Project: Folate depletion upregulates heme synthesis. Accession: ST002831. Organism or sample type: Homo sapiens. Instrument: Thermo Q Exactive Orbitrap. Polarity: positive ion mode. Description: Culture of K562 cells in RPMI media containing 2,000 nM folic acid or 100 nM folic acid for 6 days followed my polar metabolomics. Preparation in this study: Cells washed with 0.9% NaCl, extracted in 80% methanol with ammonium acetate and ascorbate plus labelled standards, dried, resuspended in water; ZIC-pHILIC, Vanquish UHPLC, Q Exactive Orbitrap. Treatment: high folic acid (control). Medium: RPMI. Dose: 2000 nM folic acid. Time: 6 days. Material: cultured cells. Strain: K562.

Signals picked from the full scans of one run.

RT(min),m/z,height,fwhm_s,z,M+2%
10.99,605.009,1.2e5,9,-,-
10.99,232.082,1.1e5,63,-,-
10.99,298.097,1.1e5,35,-,-
10.99,277.180,1.0e5,61,-,-
11.03,567.063,3.5e5,15,-,-
11.03,753.972,2.9e5,15,-,-
11.03,620.322,2.3e5,6,-,-
11.03,309.129,2.0e5,11,-,-
11.03,737.995,1.8e5,11,-,-
11.03,309.046,1.5e5,15,-,-
11.03,274.015,1.4e5,13,-,-
11.03,125.035,1.3e5,9,-,-
11.03,216.018,1.3e5,15,-,-
11.03,467.144,1.1e5,9,-,-
11.07,314.108,1.4e6,17,1,-
11.07,621.068,9.1e5,28,1,-
11.07,303.048,9.0e5,22,1,-
11.07,176.038,7.4e5,11,-,-
11.07,226.056,5.5e5,17,-,-
11.07,171.040,4.7e5,17,-,-
11.07,228.196,4.4e5,429,-,-
11.07,97.029,2.9e5,11,-,-
11.07,186.040,2.5e5,163,-,-
11.07,304.066,1.7e5,15,-,-
11.07,248.077,1.4e5,24,-,-
11.07,260.197,1.4e5,15,-,-
11.07,319.114,1.3e5,15,-,-
11.07,174.992,1.3e5,17,-,-
11.07,320.061,1.1e5,22,-,-
11.07,158.027,1.1e5,9,-,-
11.07,292.982,1.1e5,11,-,-
11.10,710.365,1.7e6,28,-,-
11.10,481.124,1.4e6,17,1,-
11.10,393.078,1.1e6,15,1,-
11.10,269.040,6.7e5,13,-,-
11.10,589.045,4.2e5,15,-,-
11.10,366.096,3.6e5,11,-,-
11.10,358.041,2.7e5,15,-,-
11.10,376.051,2.2e5,17,-,-
11.10,707.001,2.0e5,13,-,-
